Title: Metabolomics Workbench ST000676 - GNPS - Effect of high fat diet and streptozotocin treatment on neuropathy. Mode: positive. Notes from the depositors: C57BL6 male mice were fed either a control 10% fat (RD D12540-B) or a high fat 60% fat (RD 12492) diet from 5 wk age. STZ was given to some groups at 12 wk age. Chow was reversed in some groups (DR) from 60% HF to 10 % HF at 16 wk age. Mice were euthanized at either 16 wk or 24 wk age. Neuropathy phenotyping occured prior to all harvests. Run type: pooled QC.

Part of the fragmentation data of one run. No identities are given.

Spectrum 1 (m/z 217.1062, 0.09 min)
{"masses": [54.991,59.064,69.070,89.056,98.976,155.072,157.017,157.030,158.011,159.034,175.985,199.031,199.111,217.105],
 "heights": [3.3,3.2,2.4,2.2,34.5,2.6,14.4,2.2,15.1,5.1,9.3,2.0,6.4,100.0]}

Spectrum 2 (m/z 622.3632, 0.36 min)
{"masses": [89.059,103.038,133.083,147.064,177.109,191.088,235.114,279.138,393.052,587.308,590.108,605.223,605.326,622.355],
 "heights": [1.0,1.3,2.4,0.7,1.8,0.7,0.8,0.7,0.9,0.8,1.1,1.6,17.3,100.0]}

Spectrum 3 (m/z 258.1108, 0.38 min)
{"masses": [93.942,104.106,114.894,140.061,176.008,176.032,176.066,181.087,200.077,223.098,241.090,241.142,241.195,258.113],
 "heights": [41.2,21.6,10.9,8.3,100.0,17.7,57.2,16.9,14.4,32.9,23.7,9.9,7.9,53.0]}

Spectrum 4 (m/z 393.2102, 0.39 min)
{"masses": [112.895,114.893,136.940,138.938,212.867,252.855,292.878,294.873,294.925,310.847],
 "heights": [24.4,54.1,12.3,3.0,3.8,3.5,14.1,100.0,4.7,3.3]}

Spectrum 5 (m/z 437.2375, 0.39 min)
{"masses": [112.897,114.893,116.889,138.936,166.950,272.826,278.901,294.871,308.850,338.861,339.001,339.137,354.972,355.062],
 "heights": [47.3,100.0,22.9,21.0,30.0,57.0,50.2,69.1,27.7,52.7,28.1,21.7,29.6,22.2]}

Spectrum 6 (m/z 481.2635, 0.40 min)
{"masses": [136.940,202.969,218.943,234.917,284.971,300.947,316.921,382.951,398.922],
 "heights": [100.0,8.1,74.9,22.8,7.4,73.6,79.0,18.4,14.1]}

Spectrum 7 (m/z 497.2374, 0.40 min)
{"masses": [136.940,218.944,234.918,300.947,316.922,332.896,398.925,414.896,497.237],
 "heights": [89.1,67.1,48.3,31.2,83.0,22.3,33.3,8.2,100.0]}

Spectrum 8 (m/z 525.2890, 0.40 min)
{"masses": [112.895,114.893,136.940,218.940,262.922,270.825,278.902,292.872,300.943,302.942,360.961,426.766,426.932,442.909],
 "heights": [41.0,60.4,27.9,27.7,35.4,26.0,100.0,37.2,27.2,20.4,26.9,20.0,23.0,54.3]}

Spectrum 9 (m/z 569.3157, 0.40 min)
{"masses": [112.894,136.939,166.950,218.941,234.917,292.878,307.015,373.039,389.013,389.043,471.018,471.186,486.991,508.929],
 "heights": [7.8,15.9,9.8,7.8,11.3,10.4,100.0,8.5,22.1,7.5,45.1,13.3,24.0,7.7]}

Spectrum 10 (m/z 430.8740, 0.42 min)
{"masses": [136.940,234.917,332.895,430.873],
 "heights": [87.6,100.0,78.8,24.9]}

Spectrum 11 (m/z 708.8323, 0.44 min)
{"masses": [136.940,218.942,234.918,316.920,332.894,414.897,430.872,512.876,528.852,610.853,708.831],
 "heights": [14.9,12.0,44.8,51.2,55.7,42.6,8.7,77.5,15.5,100.0,74.6]}

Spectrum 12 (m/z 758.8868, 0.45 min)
{"masses": [136.941,218.943,234.917,300.947,316.921,398.925,464.954,480.927,496.902,562.930,578.901,594.879,660.910,758.885],
 "heights": [7.6,13.0,6.7,20.0,35.9,14.3,7.5,36.8,19.1,20.9,56.5,14.7,22.9,100.0]}

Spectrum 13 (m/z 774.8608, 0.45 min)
{"masses": [218.943,234.917,300.947,316.920,332.895,398.921,414.896,480.925,496.901,512.873,578.901,594.876,676.884,774.857],
 "heights": [13.5,13.1,12.6,47.1,12.7,15.1,14.3,18.1,45.3,8.2,38.9,49.5,27.9,100.0]}

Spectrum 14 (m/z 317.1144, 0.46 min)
{"masses": [136.941,218.944,234.918,317.116],
 "heights": [100.0,50.5,23.9,30.4]}

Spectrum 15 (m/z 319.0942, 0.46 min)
{"masses": [94.930,122.924,136.940,138.938,176.875,176.934,218.943,220.904,220.942,233.036,234.917,236.915,274.910,319.097],
 "heights": [3.2,1.4,22.5,31.5,1.4,1.8,9.3,2.6,16.8,1.6,4.2,9.4,5.8,100.0]}

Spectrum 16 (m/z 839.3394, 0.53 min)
{"masses": [425.136,453.167,839.340],
 "heights": [53.1,100.0,13.5]}

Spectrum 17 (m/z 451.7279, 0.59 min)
{"masses": [203.184,228.998,299.141,391.318,415.296,415.319,416.300,416.313,417.295,434.323],
 "heights": [12.9,4.6,20.8,6.0,12.3,46.0,30.7,100.0,12.3,97.2]}

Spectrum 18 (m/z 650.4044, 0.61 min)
{"masses": [119.086,219.173,415.209,454.172,650.406],
 "heights": [3.8,55.9,13.8,2.0,100.0]}

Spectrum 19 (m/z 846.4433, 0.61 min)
{"masses": [119.085,135.080,281.138,295.118,397.201,415.211,432.238,846.443],
 "heights": [13.0,4.8,11.6,3.6,3.9,100.0,52.7,20.6]}

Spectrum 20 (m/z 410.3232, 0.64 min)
{"masses": [215.178,247.169,321.264,339.267,357.277,375.287,393.306,410.325],
 "heights": [3.1,3.5,3.6,6.4,100.0,10.3,4.8,34.5]}

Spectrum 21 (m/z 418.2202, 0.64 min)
{"masses": [119.085,120.088,121.093,133.064,135.080,136.083,137.084,283.139,284.146,297.126,383.222,401.198,401.301,418.218],
 "heights": [36.6,35.5,10.9,1.5,3.5,2.7,1.3,1.6,1.6,1.6,2.0,3.1,1.3,100.0]}

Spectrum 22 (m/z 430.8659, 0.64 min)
{"masses": [83.053,107.081,119.082,133.064,135.084,151.075,279.121,281.136,297.134,377.281,395.291,395.314,413.192,415.210],
 "heights": [3.2,3.6,4.3,78.2,6.0,5.4,18.2,4.2,100.0,3.9,11.4,4.5,15.2,15.8]}

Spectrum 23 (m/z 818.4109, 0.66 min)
{"masses": [119.085,281.138,387.183,404.209,415.211,432.238,818.416],
 "heights": [8.9,4.4,32.9,10.8,100.0,62.1,42.8]}

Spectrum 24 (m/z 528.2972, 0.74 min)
{"masses": [119.085,135.079,260.011,281.142,327.203,334.061,394.084,415.211,454.170,468.133,475.379,493.383,511.399,528.297],
 "heights": [30.5,12.2,5.1,8.2,9.6,7.5,10.2,100.0,18.6,27.7,5.4,13.1,4.8,47.5]}

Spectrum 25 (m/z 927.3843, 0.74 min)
{"masses": [453.162,513.122,513.179,867.364,927.380],
 "heights": [17.2,7.0,100.0,44.0,77.5]}

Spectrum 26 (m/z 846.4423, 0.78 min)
{"masses": [119.086,135.080,281.139,415.212,432.239,846.444],
 "heights": [9.8,3.1,8.2,100.0,27.8,15.1]}

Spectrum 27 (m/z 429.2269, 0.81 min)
{"masses": [83.050,105.068,119.085,133.100,135.080,149.096,257.063,281.139,295.154,309.176,313.118,369.182,394.301,429.227],
 "heights": [1.4,1.8,36.5,28.4,3.5,3.4,2.0,1.8,2.6,2.1,17.1,31.3,1.7,100.0]}

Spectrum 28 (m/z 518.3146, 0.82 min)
{"masses": [119.085,135.080,165.077,281.138,297.133,415.213,501.283,518.311],
 "heights": [35.3,9.2,3.2,7.9,4.0,100.0,56.6,67.8]}

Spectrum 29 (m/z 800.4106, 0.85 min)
{"masses": [119.086,281.138,313.121,369.183,386.210,415.212,432.238,800.415],
 "heights": [9.8,7.2,10.4,49.9,31.2,100.0,29.0,37.9]}

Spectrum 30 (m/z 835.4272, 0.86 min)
{"masses": [420.188,421.219,437.194],
 "heights": [4.5,100.0,69.8]}

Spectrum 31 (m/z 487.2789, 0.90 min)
{"masses": [59.062,73.080,88.114,89.114,119.086,205.116,267.174,281.254,434.370,451.315,469.332,470.241,470.337,487.284],
 "heights": [11.8,1.4,3.5,1.3,4.6,1.2,1.1,0.8,1.2,1.8,4.7,4.0,1.1,100.0]}

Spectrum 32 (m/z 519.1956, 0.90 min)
{"masses": [119.087,416.215,437.195,459.177,502.291,519.196],
 "heights": [4.0,10.0,100.0,22.2,6.9,29.1]}

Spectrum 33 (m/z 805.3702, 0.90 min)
{"masses": [391.155,391.184,437.193,805.373],
 "heights": [3.8,10.1,100.0,32.3]}

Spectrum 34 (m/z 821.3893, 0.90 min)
{"masses": [407.183,437.196,453.168,821.384],
 "heights": [76.6,100.0,37.5,67.6]}

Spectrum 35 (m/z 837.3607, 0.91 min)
{"masses": [423.154,423.229,437.201,438.194,439.200,453.169,495.221,837.371],
 "heights": [62.5,3.1,5.7,7.4,5.2,100.0,6.7,41.0]}

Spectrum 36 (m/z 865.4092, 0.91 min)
{"masses": [415.221,434.179,437.193,450.201,451.155,451.209,453.166,467.187,865.407],
 "heights": [3.7,5.3,57.8,3.2,41.5,94.7,85.8,3.4,100.0]}

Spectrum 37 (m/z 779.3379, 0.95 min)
{"masses": [365.137,381.114,437.192,779.342],
 "heights": [73.5,5.5,100.0,41.9]}

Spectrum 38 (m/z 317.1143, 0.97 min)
{"masses": [83.087,236.246,239.132,245.231,246.231,250.185,254.258,256.964,264.238,281.246,282.251,299.258,300.262,317.116],
 "heights": [2.0,1.6,1.9,2.7,3.4,1.3,1.7,5.2,6.1,5.2,41.9,2.0,21.6,100.0]}

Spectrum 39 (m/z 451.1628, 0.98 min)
{"masses": [119.087,120.090,165.031,175.016,275.068,331.133,339.036,377.096,387.189,395.102,433.156,433.324,434.179,451.163],
 "heights": [7.4,3.5,2.8,3.8,2.5,15.4,4.1,9.4,4.5,27.0,9.7,2.0,34.4,100.0]}

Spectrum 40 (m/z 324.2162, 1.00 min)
{"masses": [149.024,205.087,215.139,217.122,230.253,279.093,279.157,289.213,306.258,307.167,307.197,324.220],
 "heights": [61.0,31.6,6.1,2.1,5.3,10.9,53.6,3.3,4.3,4.3,3.1,100.0]}

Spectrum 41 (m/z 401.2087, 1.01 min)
{"masses": [59.063,88.113,89.115,119.087,133.064,187.112,233.119,234.122,341.098,341.218,383.298,384.195,384.269,401.207],
 "heights": [49.7,14.3,5.7,3.2,7.4,6.8,4.8,7.9,5.6,3.3,3.0,4.2,4.9,100.0]}

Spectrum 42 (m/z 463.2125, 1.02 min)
{"masses": [59.062,119.089,135.078,227.025,365.134,380.958,381.111,399.311,418.212,418.229,422.177,433.193,445.330,463.212],
 "heights": [10.6,2.2,1.4,2.2,5.4,2.1,12.0,1.3,2.2,3.4,4.6,7.0,2.4,100.0]}

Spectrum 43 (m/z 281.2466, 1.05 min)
{"masses": [57.072,81.069,83.087,122.033,133.065,135.080,149.022,150.026,151.028,206.088,207.092,253.249,263.234,281.248],
 "heights": [5.1,6.8,5.3,4.5,7.5,9.7,46.3,76.2,100.0,7.9,19.4,4.9,9.1,43.6]}

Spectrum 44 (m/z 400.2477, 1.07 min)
{"masses": [88.112,119.084,120.092,133.063,157.100,159.114,169.100,187.110,233.118,318.114,337.180,365.302,383.186,400.247],
 "heights": [100.0,10.4,5.5,36.7,6.4,15.7,6.1,28.6,49.9,4.9,17.7,5.3,18.1,63.3]}

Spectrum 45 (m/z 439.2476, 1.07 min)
{"masses": [111.040,117.072,119.086,129.048,133.066,261.112,305.122,305.186,319.161,338.216,385.309,403.359,421.328,439.248],
 "heights": [4.6,3.8,96.5,7.6,19.1,57.8,4.1,5.1,6.8,7.5,8.0,22.1,12.6,100.0]}

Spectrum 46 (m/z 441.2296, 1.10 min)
{"masses": [59.062,119.086,133.086,283.180,284.174,321.133,340.229,381.251,387.318,387.330,405.338,423.343,424.320,441.232],
 "heights": [12.3,29.0,4.9,7.2,8.9,3.8,3.9,5.2,3.7,5.2,12.3,5.3,5.5,100.0]}

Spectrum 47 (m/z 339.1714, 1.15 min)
{"masses": [59.064,98.976,128.064,129.068,158.994,219.015,227.045,256.966,283.107,321.202,321.252,321.280,321.298,339.167],
 "heights": [11.0,25.8,19.5,24.8,56.9,42.2,91.6,33.8,100.0,11.4,39.2,12.8,21.3,91.1]}

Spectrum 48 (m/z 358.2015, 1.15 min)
{"masses": [59.064,119.088,149.021,173.133,191.141,256.961,285.124,313.149,323.258,323.296,341.092,341.220,341.241,358.200],
 "heights": [10.4,7.8,9.9,27.3,9.9,37.6,7.8,22.9,12.0,10.1,100.0,8.3,14.2,73.8]}

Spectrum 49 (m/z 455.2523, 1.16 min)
{"masses": [59.062,119.086,337.205,391.347,419.346,423.293,455.253],
 "heights": [39.0,1.6,1.3,1.2,3.0,1.5,100.0]}

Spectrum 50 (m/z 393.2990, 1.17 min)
{"masses": [59.063,149.026,150.027,195.117,231.215,279.323,293.146,311.163,315.276,332.932,357.273,357.291,375.291,376.088],
 "heights": [10.3,42.9,24.7,9.4,13.6,11.2,11.5,15.8,31.8,8.2,27.5,16.9,100.0,17.3]}

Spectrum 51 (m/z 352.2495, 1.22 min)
{"masses": [57.073,74.099,89.061,133.086,151.096,195.118,311.183,320.215,334.278,335.168,335.226,335.277,352.253],
 "heights": [3.9,30.1,6.9,7.9,3.2,17.6,3.0,4.1,3.1,4.2,3.2,100.0,33.3]}

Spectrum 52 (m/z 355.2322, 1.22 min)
{"masses": [59.064,149.025,165.071,183.105,187.114,199.075,199.146,255.138,299.163,319.228,337.280,338.179,338.239,355.228],
 "heights": [23.5,6.2,5.7,4.0,3.3,9.6,3.4,7.6,12.4,4.3,9.9,3.3,8.8,100.0]}

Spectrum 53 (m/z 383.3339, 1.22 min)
{"masses": [133.065,151.070,159.111,231.102,233.108,247.239,249.104,249.115,249.124,300.187,301.139,348.289,365.311,383.330],
 "heights": [12.0,1.8,1.7,9.7,1.9,2.0,3.6,3.7,3.3,3.7,40.0,2.8,4.4,100.0]}

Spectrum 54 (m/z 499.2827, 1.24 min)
{"masses": [59.062,102.129,119.087,134.089,171.110,327.191,327.289,328.220,439.279,463.356,481.259,482.363,497.677,499.278],
 "heights": [10.9,4.1,3.0,3.5,3.6,4.9,3.7,6.1,5.7,12.4,4.5,6.7,4.5,100.0]}

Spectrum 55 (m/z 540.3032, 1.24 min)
{"masses": [184.074,469.367,477.397,481.216,481.236,482.317,482.338,487.371,505.377,521.403,522.426,522.445,523.394,540.297],
 "heights": [9.6,13.5,10.4,8.5,10.1,22.6,27.1,12.4,22.3,5.4,8.1,6.8,4.1,100.0]}

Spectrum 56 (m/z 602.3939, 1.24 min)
{"masses": [184.072,526.328,544.339,602.396],
 "heights": [13.0,4.5,100.0,22.9]}

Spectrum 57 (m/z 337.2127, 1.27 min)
{"masses": [59.063,133.063,279.086,337.212],
 "heights": [100.0,4.0,4.2,82.0]}

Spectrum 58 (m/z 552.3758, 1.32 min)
{"masses": [104.108,184.071,367.279,476.312,494.326,499.386,517.392,535.404,552.375],
 "heights": [3.3,10.3,3.5,4.1,100.0,4.7,8.4,5.0,20.2]}

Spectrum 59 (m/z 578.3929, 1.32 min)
{"masses": [184.072,502.324,520.339,578.393],
 "heights": [12.5,5.9,100.0,15.6]}

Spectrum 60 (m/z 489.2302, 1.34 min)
{"masses": [59.063,119.085,133.067,134.070,136.084,249.103,250.116,281.140,291.156,375.109,416.212,431.177,472.280,489.227],
 "heights": [28.9,10.6,3.4,3.5,3.2,3.7,5.8,2.6,3.6,4.1,18.3,6.5,24.7,100.0]}
